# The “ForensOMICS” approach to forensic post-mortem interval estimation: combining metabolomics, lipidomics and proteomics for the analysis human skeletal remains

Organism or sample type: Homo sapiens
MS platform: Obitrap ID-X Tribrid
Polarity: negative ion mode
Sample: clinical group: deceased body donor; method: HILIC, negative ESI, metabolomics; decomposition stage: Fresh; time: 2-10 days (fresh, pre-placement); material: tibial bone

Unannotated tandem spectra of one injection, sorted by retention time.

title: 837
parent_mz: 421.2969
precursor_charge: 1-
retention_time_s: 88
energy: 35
#m/z I(rel)
89.024 100.0
271.810 4.9
357.281 24.5
375.273 10.8

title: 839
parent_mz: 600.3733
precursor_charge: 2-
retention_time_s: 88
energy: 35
#m/z I(rel)
173.405 100.0
209.132 9.5
480.294 12.3
508.325 10.1
554.368 27.9
579.402 9.5
670.208 9.7
713.512 9.6
790.328 10.2
857.461 10.1

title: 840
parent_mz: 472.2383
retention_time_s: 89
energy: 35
#m/z I(rel)
92.995 99.3
139.006 96.8
281.113 100.0
319.894 98.3
334.027 94.0

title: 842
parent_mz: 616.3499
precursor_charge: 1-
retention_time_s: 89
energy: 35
#m/z I(rel)
118.947 6.5
176.946 7.4
216.143 5.6
258.073 5.7
331.382 6.1
480.295 29.6
481.298 100.0
553.338 7.9
571.347 90.4
585.511 6.3

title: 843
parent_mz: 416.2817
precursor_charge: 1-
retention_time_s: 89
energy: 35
#m/z I(rel)
84.009 100.0
107.015 25.6
131.099 28.7
188.788 35.9
230.173 27.7

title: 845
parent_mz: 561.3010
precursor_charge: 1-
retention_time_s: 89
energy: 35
#m/z I(rel)
112.985 97.8
332.980 100.0
372.446 87.8
395.814 84.1

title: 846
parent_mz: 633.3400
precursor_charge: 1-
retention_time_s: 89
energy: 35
#m/z I(rel)
83.882 83.4
84.985 91.6
104.076 91.3
123.848 93.2
197.240 84.0
197.764 90.8
208.858 84.9
272.090 93.4
492.970 100.0

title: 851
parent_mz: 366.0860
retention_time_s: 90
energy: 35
#m/z I(rel)
157.134 40.7
159.170 40.1
169.912 39.8
232.116 37.5
233.925 50.8
262.794 36.5
299.192 51.4
366.086 100.0

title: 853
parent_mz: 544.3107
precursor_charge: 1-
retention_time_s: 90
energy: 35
#m/z I(rel)
129.146 6.2
182.899 6.3
208.859 5.8
331.165 6.3
391.230 6.9
392.235 10.8
437.301 6.4
463.287 7.1
481.298 68.8
499.308 100.0

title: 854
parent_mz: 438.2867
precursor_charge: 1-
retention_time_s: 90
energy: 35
#m/z I(rel)
78.001 82.3
153.945 98.1
224.820 93.5
269.081 100.0
289.333 87.7

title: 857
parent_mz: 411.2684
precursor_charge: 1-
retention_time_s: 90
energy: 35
#m/z I(rel)
78.918 98.9
228.856 89.4
267.212 100.0
407.198 95.2

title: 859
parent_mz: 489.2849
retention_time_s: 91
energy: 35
#m/z I(rel)
68.995 21.8
106.012 2.5
112.985 100.0
185.029 2.4
276.969 2.4
385.317 2.1
424.226 2.3

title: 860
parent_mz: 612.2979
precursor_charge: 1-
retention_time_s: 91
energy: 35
#m/z I(rel)
84.998 5.3
112.985 100.0
123.045 5.3
136.029 5.6
262.913 6.8
537.334 7.0
565.780 5.8
576.978 6.2

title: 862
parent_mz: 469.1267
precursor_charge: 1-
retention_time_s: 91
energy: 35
#m/z I(rel)
74.439 8.1
83.107 8.3
92.833 8.4
93.360 8.1
110.428 8.5
119.532 12.4
173.407 100.0
204.797 9.2
241.572 8.7
245.537 9.1

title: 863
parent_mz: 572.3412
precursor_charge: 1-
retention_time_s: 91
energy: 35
#m/z I(rel)
74.022 87.1
354.802 82.3
369.859 85.4
389.298 90.7
394.232 84.9
526.333 100.0

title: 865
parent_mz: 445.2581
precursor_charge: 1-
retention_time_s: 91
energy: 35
#m/z I(rel)
68.995 37.9
112.985 100.0

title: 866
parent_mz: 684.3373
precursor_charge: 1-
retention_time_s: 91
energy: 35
#m/z I(rel)
112.985 100.0
311.891 5.9
392.943 5.9
401.729 6.2
508.665 5.7
543.115 6.4
562.268 7.2
601.215 6.3

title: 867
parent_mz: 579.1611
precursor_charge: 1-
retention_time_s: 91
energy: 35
#m/z I(rel)
74.940 11.7
108.001 13.0
112.985 100.0
552.564 13.8

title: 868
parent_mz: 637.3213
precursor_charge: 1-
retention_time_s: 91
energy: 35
#m/z I(rel)
92.899 11.3
112.985 100.0
123.970 10.0
181.105 9.7
263.320 10.5
296.708 14.3
302.946 13.4
366.750 10.4
576.310 12.2

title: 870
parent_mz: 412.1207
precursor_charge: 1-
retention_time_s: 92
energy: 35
#m/z I(rel)
68.995 39.8
112.985 100.0

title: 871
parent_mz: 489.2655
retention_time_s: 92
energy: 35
#m/z I(rel)
68.995 25.4
112.985 100.0
135.090 2.1
171.891 2.0

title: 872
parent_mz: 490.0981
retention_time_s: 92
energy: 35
#m/z I(rel)
68.995 37.6
112.985 100.0
147.995 5.8
199.917 5.2
313.259 6.0
330.274 6.4
352.962 6.2
379.904 5.8

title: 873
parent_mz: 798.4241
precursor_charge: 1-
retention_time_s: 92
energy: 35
#m/z I(rel)
88.871 22.2
92.053 22.9
96.128 25.4
112.985 100.0
136.137 40.5
141.855 37.0
418.848 54.2
448.181 57.6
663.511 48.9

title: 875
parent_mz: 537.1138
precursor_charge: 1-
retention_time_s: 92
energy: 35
#m/z I(rel)
87.069 26.7
94.028 27.5
112.985 100.0
131.882 34.2
162.184 27.6

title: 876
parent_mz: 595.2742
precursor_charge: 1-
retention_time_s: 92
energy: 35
#m/z I(rel)
78.087 44.5
105.031 41.9
112.985 100.0
196.227 54.8
270.105 52.6
506.090 51.4
508.063 55.4

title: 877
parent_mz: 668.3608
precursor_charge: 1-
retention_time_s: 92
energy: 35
#m/z I(rel)
110.123 34.8
112.985 100.0
145.173 29.7
272.702 36.9
318.944 35.6
352.112 32.7
384.465 32.9
503.515 34.7
533.600 31.4
600.052 35.0

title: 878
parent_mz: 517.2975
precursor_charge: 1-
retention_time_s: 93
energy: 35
#m/z I(rel)
110.141 6.5
112.985 100.0
271.293 6.5
273.240 6.0
303.852 6.0
355.740 6.3
379.314 7.7

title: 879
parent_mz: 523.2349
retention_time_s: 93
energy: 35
#m/z I(rel)
79.019 35.4
112.985 100.0
158.202 35.2
163.084 36.6
266.168 45.9
279.294 37.3
342.286 46.0
415.282 47.5
505.754 42.1

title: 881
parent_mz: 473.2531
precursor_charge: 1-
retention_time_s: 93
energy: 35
#m/z I(rel)
68.995 32.3
94.000 2.5
99.969 2.5
112.985 100.0
123.893 2.8
236.903 2.2
318.842 2.6
329.884 2.7
342.723 2.8
357.741 2.3

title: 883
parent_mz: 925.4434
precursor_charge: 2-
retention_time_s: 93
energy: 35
#m/z I(rel)
173.400 74.4
173.410 100.0
577.996 14.0
647.553 13.8
881.071 14.9
902.428 15.9
925.442 83.1
1166.892 12.1
1271.431 13.8
1579.711 12.5

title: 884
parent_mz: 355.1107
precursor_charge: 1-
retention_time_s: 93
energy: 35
#m/z I(rel)
68.995 49.7
104.090 3.2
112.985 100.0
180.073 4.3
232.967 4.0
240.241 3.9
241.119 7.2

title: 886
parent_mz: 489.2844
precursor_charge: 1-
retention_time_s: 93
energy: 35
#m/z I(rel)
68.995 28.3
88.965 2.0
112.985 100.0
137.978 2.3
158.820 2.3
234.288 2.1
251.035 3.0

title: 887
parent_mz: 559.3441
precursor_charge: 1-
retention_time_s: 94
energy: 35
#m/z I(rel)
112.985 100.0
113.988 6.5
143.832 3.2
199.237 3.7
344.342 3.6
479.764 3.5
535.672 3.5

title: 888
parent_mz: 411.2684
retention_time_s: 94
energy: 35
#m/z I(rel)
64.053 36.0
68.995 42.1
104.097 38.6
112.985 100.0
128.974 41.1
143.013 43.8
207.034 41.5
222.751 38.7
303.366 42.4

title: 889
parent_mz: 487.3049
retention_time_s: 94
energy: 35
#m/z I(rel)
68.995 29.2
112.985 100.0
119.033 7.2
134.088 6.3
159.892 6.4
203.208 7.0
430.202 7.5
473.874 6.6

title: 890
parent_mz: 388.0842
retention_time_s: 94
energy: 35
#m/z I(rel)
68.995 51.5
107.997 14.7
112.985 100.0
200.212 12.4
238.979 15.3
310.857 13.7
317.761 13.7
386.452 13.4

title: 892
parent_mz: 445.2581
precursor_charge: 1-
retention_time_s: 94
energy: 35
#m/z I(rel)
68.995 38.9
112.985 100.0

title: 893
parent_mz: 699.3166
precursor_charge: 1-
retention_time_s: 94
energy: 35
#m/z I(rel)
86.989 32.1
92.857 36.5
106.137 49.3
112.986 100.0
169.029 32.3
267.841 33.3
329.957 32.6
426.279 36.0
608.095 36.0
609.055 34.8

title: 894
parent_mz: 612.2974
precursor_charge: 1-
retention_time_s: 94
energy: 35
#m/z I(rel)
112.985 100.0
130.024 15.0
170.215 13.2
223.011 11.3
264.273 11.4
273.218 12.9
317.387 13.8
329.684 15.0
361.207 12.0
436.236 12.6

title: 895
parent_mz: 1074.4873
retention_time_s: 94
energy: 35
#m/z I(rel)
106.107 43.6
106.111 48.6
182.830 59.6
269.792 67.6
318.262 68.0
383.841 65.5
434.665 65.7
496.903 100.0
814.798 71.8
817.856 72.2

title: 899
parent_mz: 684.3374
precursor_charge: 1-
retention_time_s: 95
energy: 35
#m/z I(rel)
102.987 8.3
112.985 100.0
562.727 9.9
648.203 11.9

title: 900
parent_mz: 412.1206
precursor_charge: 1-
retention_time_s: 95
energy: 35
#m/z I(rel)
68.995 41.3
81.061 2.8
112.985 100.0
113.988 5.6
168.989 9.9
188.952 3.6
339.318 3.3
368.974 6.9

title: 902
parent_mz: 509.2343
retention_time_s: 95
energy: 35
#m/z I(rel)
110.090 68.2
112.985 78.8
140.824 58.2
161.133 58.1
282.947 56.9
310.785 54.2
437.387 58.0
509.234 100.0

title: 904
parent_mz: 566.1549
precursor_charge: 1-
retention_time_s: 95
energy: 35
#m/z I(rel)
94.107 12.7
107.995 13.3
172.207 17.3
281.777 14.2
437.410 15.5
500.892 16.5
566.155 100.0

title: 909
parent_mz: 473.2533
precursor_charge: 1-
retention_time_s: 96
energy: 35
#m/z I(rel)
68.909 2.2
68.995 28.4
105.981 2.6
112.985 100.0
131.131 2.8
143.841 2.7
205.836 2.5
309.351 2.6
351.323 2.9

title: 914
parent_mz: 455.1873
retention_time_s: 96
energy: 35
#m/z I(rel)
68.995 24.5
112.985 100.0

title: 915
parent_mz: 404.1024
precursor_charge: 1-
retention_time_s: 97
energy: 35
#m/z I(rel)
75.038 44.2
88.885 44.3
112.985 100.0
128.035 46.3
134.994 48.9
193.074 46.6
200.018 54.3
200.055 51.4
228.042 45.1
286.759 49.6

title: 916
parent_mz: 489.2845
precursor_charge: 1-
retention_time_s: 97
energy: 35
#m/z I(rel)
68.995 31.7
112.985 100.0

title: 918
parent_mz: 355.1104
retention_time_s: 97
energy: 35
#m/z I(rel)
68.995 55.3
83.091 3.7
112.063 3.6
112.985 100.0
134.888 3.6
197.068 3.9
241.119 6.6
319.912 4.0

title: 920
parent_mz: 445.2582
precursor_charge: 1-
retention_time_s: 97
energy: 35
#m/z I(rel)
68.995 36.0
112.985 100.0

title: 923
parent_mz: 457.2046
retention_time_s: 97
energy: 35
#m/z I(rel)
68.995 25.0
87.111 5.0
91.879 5.0
112.985 100.0
113.988 7.0
123.866 5.5
137.937 5.4
192.060 4.9
241.054 6.0
411.199 7.7

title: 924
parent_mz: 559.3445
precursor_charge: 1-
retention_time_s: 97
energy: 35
#m/z I(rel)
112.985 100.0
113.988 7.9
126.846 3.0
208.771 2.8
227.110 3.0
278.954 3.0
439.225 2.9
524.243 6.1
524.283 8.8

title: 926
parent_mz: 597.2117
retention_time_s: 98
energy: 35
#m/z I(rel)
79.069 10.7
92.925 10.4
92.927 81.4
97.857 10.8
97.906 12.9
112.985 100.0
245.967 12.0
305.327 12.5
359.703 13.6
551.295 14.1

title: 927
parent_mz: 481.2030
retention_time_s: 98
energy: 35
#m/z I(rel)
68.995 18.3
112.985 100.0
135.077 10.6
139.006 19.3
157.061 11.1
262.239 10.4
308.850 11.1
332.938 12.6
345.388 10.5
354.849 12.7

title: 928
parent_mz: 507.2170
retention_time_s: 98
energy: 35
#m/z I(rel)
96.960 15.8
112.985 100.0
149.975 13.1
164.946 19.4
175.096 27.4
250.151 14.7

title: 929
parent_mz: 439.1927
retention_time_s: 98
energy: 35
#m/z I(rel)
68.995 34.0
86.075 8.1
96.959 100.0
96.969 20.4
108.055 9.0
112.985 91.7
127.051 8.0
272.791 8.1
395.743 8.4
411.195 9.0

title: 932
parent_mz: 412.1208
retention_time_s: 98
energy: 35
#m/z I(rel)
68.995 43.7
112.985 100.0

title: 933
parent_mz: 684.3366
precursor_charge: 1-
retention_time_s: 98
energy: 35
#m/z I(rel)
94.989 6.5
112.985 100.0
135.080 6.1
151.077 6.8
164.943 6.8
427.966 7.4
604.895 6.6

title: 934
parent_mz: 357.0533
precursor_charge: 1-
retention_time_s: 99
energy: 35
#m/z I(rel)
68.995 40.5
112.985 100.0

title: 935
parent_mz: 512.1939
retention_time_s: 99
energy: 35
#m/z I(rel)
85.949 5.0
95.026 5.7
108.115 5.6
112.985 100.0
148.815 5.6
151.196 5.9
177.000 6.2
377.785 5.8
466.243 17.9
